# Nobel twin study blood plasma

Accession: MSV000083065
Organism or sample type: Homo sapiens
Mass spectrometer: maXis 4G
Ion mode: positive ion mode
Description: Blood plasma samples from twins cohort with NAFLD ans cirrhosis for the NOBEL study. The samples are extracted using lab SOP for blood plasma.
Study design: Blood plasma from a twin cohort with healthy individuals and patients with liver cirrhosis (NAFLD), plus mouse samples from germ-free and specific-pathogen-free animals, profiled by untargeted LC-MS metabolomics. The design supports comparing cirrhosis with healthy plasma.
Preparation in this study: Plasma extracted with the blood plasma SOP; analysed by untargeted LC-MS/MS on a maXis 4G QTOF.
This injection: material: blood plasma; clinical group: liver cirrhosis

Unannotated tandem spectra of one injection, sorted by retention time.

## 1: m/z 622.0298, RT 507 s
strong (>30%): 622.0281
medium (5-30%): 131.0880 165.0865 184.0719 207.9401 247.9309 283.1150 393.9691 415.9715 540.0051 558.0219
weak (<5%): 107.0819 133.0988 165.9454 170.0820 189.9447 194.8788 203.0085 207.0482 208.9646 221.9344 227.9231 276.9455 281.1250 289.9976 311.9539 383.2940 405.1800 425.4033 455.9784 475.9983 487.3371 521.3834 545.3469 619.2476 620.4232

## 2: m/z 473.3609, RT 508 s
strong (>30%): 473.3572
medium (5-30%): 86.0954 95.0892 117.0767 135.0428 145.0986 150.1001 151.1482 155.0843 162.9482 173.0725 173.1324 184.0730 185.0715 185.1411 217.1591 219.1379 221.1293 232.2145 233.1778 241.1545 243.1408 246.1945 283.0586 295.2103 343.2083 354.2596 377.2599 407.3441 434.3155 437.3422 437.3650 438.3503 455.3543 456.3480 457.3520

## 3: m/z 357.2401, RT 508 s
strong (>30%): 357.2404
medium (5-30%): 319.2661 355.2217 355.2532
weak (<5%): 82.9386 97.1023 99.0736 107.0157 130.9972 135.0046 164.9585 173.1308 184.0718 207.0216 218.8692 225.9471 231.1723 243.1664 251.2414 257.0702 264.2621 278.0242 279.2857 295.1738 299.2487 309.1701 323.2511 332.1792 332.2188 332.3104 337.1998 337.2943 341.2607 343.0648 348.1640 350.3140

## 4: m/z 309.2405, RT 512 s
strong (>30%): 309.2412
medium (5-30%): 123.1155 152.9966 165.0960 177.0862 272.8708
weak (<5%): 83.0846 95.0821 105.0683 109.1054 136.0068 147.0429 156.0349 165.0302 171.0126 179.1056 181.1009 191.0248 217.0750 221.0060 273.2639 275.2021 277.1804 283.9041 284.1449 291.2168 300.0195 307.2539

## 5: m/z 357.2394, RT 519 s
strong (>30%): 75.0126 85.0408 86.0884 119.0859 123.1164 139.0100 139.1094 147.1058 213.1250 232.1672 249.0994 278.1851 279.2362 299.0795 314.0558 314.2976 337.2015 355.2877
medium (5-30%): 83.0840 121.1028 158.9640 171.0291 219.0534 234.9648 237.7522 255.0863 275.0874 321.2064 353.1584 355.2215 355.3456

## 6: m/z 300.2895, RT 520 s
strong (>30%): 300.2918
medium (5-30%): 81.0699 85.0306 95.0833 99.1157 122.9930 139.0710 139.1519 153.1637 155.1396 157.0867 185.1520 187.0078 191.0958 238.2259 239.1491 263.2321 264.2420 279.0651 281.2524 283.2733 294.9711

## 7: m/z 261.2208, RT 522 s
strong (>30%): 261.2222
medium (5-30%): 93.0730 95.0813 105.0746 109.0994 111.0813 121.1018 133.0983 145.1014 149.1327 161.1328 177.1635 187.1464 205.0691 243.2130

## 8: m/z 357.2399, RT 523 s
strong (>30%): 357.2413
weak (<5%): 91.0511 106.0743 115.0800 119.0820 133.0650 133.0969 148.1277 155.0033 162.1010 179.1057 191.0020 206.1219 235.1357 257.1875 258.2033 259.8574 263.1763 278.0221 285.2186 293.2460 298.2510 299.2668 302.2322 305.0359 314.2611 315.7636 319.2500 320.0308 326.2533 327.2512 331.1862 332.9985 333.3124 337.2010 355.2895

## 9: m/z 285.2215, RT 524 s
strong (>30%): 285.2204
medium (5-30%): 105.0677 109.0663 128.0611 129.0704 130.0721 132.0893 143.0868 145.0946 146.1023 147.1098 157.1035 171.1143 173.0963 201.1240 205.1115 214.1097 215.1398 245.1527 267.2068
weak (<5%): 79.0514 122.1008 159.1197 169.0610 183.1191 184.0726 195.1357 195.7893 223.9401 243.1125 246.0683 256.9423 277.0312

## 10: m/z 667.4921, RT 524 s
strong (>30%): 357.2401
medium (5-30%): 184.0739 333.2392 358.2441

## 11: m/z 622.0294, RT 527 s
strong (>30%): 165.0898 622.0272
medium (5-30%): 166.0921 184.0719 321.2394 429.3699 430.3805 455.9836 540.0080
weak (<5%): 141.0203 167.0968 191.1107 207.9615 213.0481 447.3966 619.3177 619.4041 620.4521

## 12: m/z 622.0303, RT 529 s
strong (>30%): 165.0910 622.0293
medium (5-30%): 164.9540 184.0720 228.9080 429.3735 540.0143 605.3871 606.3938 619.4357 620.4388
weak (<5%): 159.1214 165.0202 166.0959 178.0938 179.1062 287.9475 331.9529 333.9463 371.9677 416.9570 507.3131

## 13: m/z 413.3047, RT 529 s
strong (>30%): 184.0728 240.1022 413.3051
medium (5-30%): 80.9506 83.0644 83.0799 95.0876 99.0831 119.0869 121.0653 123.1171 131.0845 147.0789 147.1173 161.0976 165.1200 169.0405 177.1268 180.9542 201.1550 202.1355 235.2076 245.1470 253.1707 271.1716 313.8895 338.7893 339.0923 339.6955 349.3022 371.3018 376.2841 392.7493 398.8531 399.3284 411.7818

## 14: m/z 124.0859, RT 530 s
strong (>30%): 124.0856
medium (5-30%): 85.0074

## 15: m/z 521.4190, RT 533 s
strong (>30%): 184.0723 521.4146
medium (5-30%): 87.0454 124.9996 135.1185 150.0441 151.1198 157.0728 157.0988 167.1074 170.9901 171.1167 185.0769 189.1708 197.1368 223.1792 227.0049 262.2109 276.1250 334.1847 345.2819 347.3025 348.2992 379.2826 405.3066 423.2388 457.2465 475.8239 476.3827 479.2983 483.3833 485.3659 500.3761 502.3928 503.3614 509.5154

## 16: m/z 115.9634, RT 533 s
strong (>30%): 115.9635
medium (5-30%): 92.9477

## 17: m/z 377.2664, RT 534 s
strong (>30%): 377.2678
medium (5-30%): 129.0707 133.0917 135.0793 143.0885 157.1000 214.1716 267.2107 341.2461
weak (<5%): 95.0847 106.0720 117.0685 123.0457 123.1127 135.1157 135.9224 137.1301 147.1185 155.0628 169.0978 183.1133 184.0731 185.1316 213.1636 215.1498 236.2348 265.1958 281.1921 281.2337 285.2220 317.7412 319.2698 339.2787 341.2121 357.2898 367.7474

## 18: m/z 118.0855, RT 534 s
strong (>30%): 118.0849
medium (5-30%): 76.9284
weak (<5%): 101.9241

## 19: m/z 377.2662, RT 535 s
strong (>30%): 377.2671
medium (5-30%): 91.0530 129.0706 136.1160 143.0850 375.2869
weak (<5%): 97.0712 106.0732 132.0959 143.0542 145.0991 151.0121 156.1020 160.1196 165.0599 184.0746 191.1443 197.1108 200.1527 206.9147 207.1103 213.1664 240.1747 246.1915 263.2344 265.1966 266.7224 267.2018 268.2135 287.2678 308.1976 319.2010 320.1972 345.2780 375.1732 375.2520

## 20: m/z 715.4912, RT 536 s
strong (>30%): 357.2402 381.2398
medium (5-30%): 184.0735 358.2452 382.2453

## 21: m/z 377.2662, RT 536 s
strong (>30%): 377.2675
medium (5-30%): 85.1018 95.0841 116.9324 129.0699 133.0787 137.0947 137.1313 143.0846 155.0855 161.1363 167.0830 170.1035 171.1183 174.1462 203.0418 211.1491 217.1919 225.1260 225.1628 265.1862 277.2094 317.2552 341.1830 341.2423 364.2033
weak (<5%): 79.0507 81.0692 91.0497 153.0260 156.0882 187.1436 192.1063 249.1577 258.1202 302.2007

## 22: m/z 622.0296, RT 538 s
strong (>30%): 622.0292
medium (5-30%): 125.9923 165.0887 184.0730 341.1786 540.0062 619.4747
weak (<5%): 94.0758 123.0476 132.0135 166.9597 186.9640 187.9569 227.0925 239.1555 246.0857 281.2459 288.9239 290.9297 300.9827 323.3079 325.0737 329.9537 331.9556 342.1794 352.9466 356.1561 357.2489 371.9680 455.9774 477.9940 487.3477 506.3690 545.7391 558.0073 601.3740

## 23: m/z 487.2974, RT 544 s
strong (>30%): 263.0460 319.1105 375.1718 431.2339 487.3016
medium (5-30%): 264.0501 281.2478 299.2586 320.1130 376.1748 432.2413 467.3707 485.1189 485.3250
weak (<5%): 165.0713 187.0150 205.1157 277.2164

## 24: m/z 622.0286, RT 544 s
strong (>30%): 622.0281
medium (5-30%): 184.0727 270.9233 323.1987 331.9525 540.0065 603.3649 619.4771
weak (<5%): 95.0855 148.9954 163.0760 165.0897 189.0381 189.0924 212.9144 243.9433 247.9352 249.0777 256.0778 267.1669 267.9430 274.9283 279.2184 289.9420 325.1018 413.9687 425.2672 452.2867 475.9958 477.9888 503.2902 544.3101 565.0355 584.3372 589.3005 591.1486

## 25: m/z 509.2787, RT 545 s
strong (>30%): 509.2810
medium (5-30%): 339.2504 453.2205 507.3671
weak (<5%): 105.0329 117.0711 126.0987 151.1059 174.9896 190.9711 191.1035 197.0348 202.1706 209.1169 217.1320 219.2097 227.1257 253.2161 254.1980 294.1122 294.2409 340.2585 375.1755 377.1940 381.2552 384.1693 424.7524 448.2244 453.3563 472.1127 473.3352 475.3120 488.3781 489.3607 491.3810 495.3649

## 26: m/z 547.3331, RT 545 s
strong (>30%): 263.0460 319.1079 375.1718 431.2326 487.2981 488.3022
medium (5-30%): 184.0713 264.0511 320.1113 376.1746 432.2426 489.3037 509.2782 510.2756

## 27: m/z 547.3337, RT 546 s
strong (>30%): 263.0456 319.1078 375.1725 431.2309 487.2987 488.3008
medium (5-30%): 184.0746 320.1117 376.1741 432.2409 509.2829

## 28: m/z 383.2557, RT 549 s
strong (>30%): 383.2569
weak (<5%): 95.0828 99.0432 151.1072 159.1183 172.1058 173.0943 184.0755 185.0760 186.1207 188.1516 195.0973 197.1192 221.7647 222.1541 229.1929 233.0265 247.1059 259.0180 269.0894 280.2249 285.0362 287.2046 291.1942 345.2403 345.2709 348.1535 348.7277 352.2602 360.8751 364.3037 365.2556 369.7094 381.1882 381.3228

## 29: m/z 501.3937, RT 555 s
strong (>30%): 93.0716 95.0864 107.0858 122.1035 123.1229 133.1004 135.1163 155.0807 159.1158 167.1119 171.1373 189.1678 194.1615 195.1383 203.1413 203.1821 209.1537 215.1784 237.1882 238.0276 241.1390 257.2017 269.2121 272.1767 314.2779 317.2739 319.1146 332.2671 359.2570 387.1675 401.2711 407.3046 463.2798 465.2880 465.3787 499.3455

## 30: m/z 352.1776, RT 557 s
strong (>30%): 311.1501 329.1615
medium (5-30%): 90.0561 99.0590 111.1185 131.0864 132.9927 152.9978 167.0349 170.9935 171.0301 172.9877 173.0103 174.9884 184.0728 185.0142 189.0063 191.0007 195.0967 199.0025 199.0227 203.0180 205.0113 209.0863 213.0383 215.0357 217.0321 230.1410 289.2853 293.1826 311.1896 312.1531 313.1511 319.2661 330.1614 331.1590
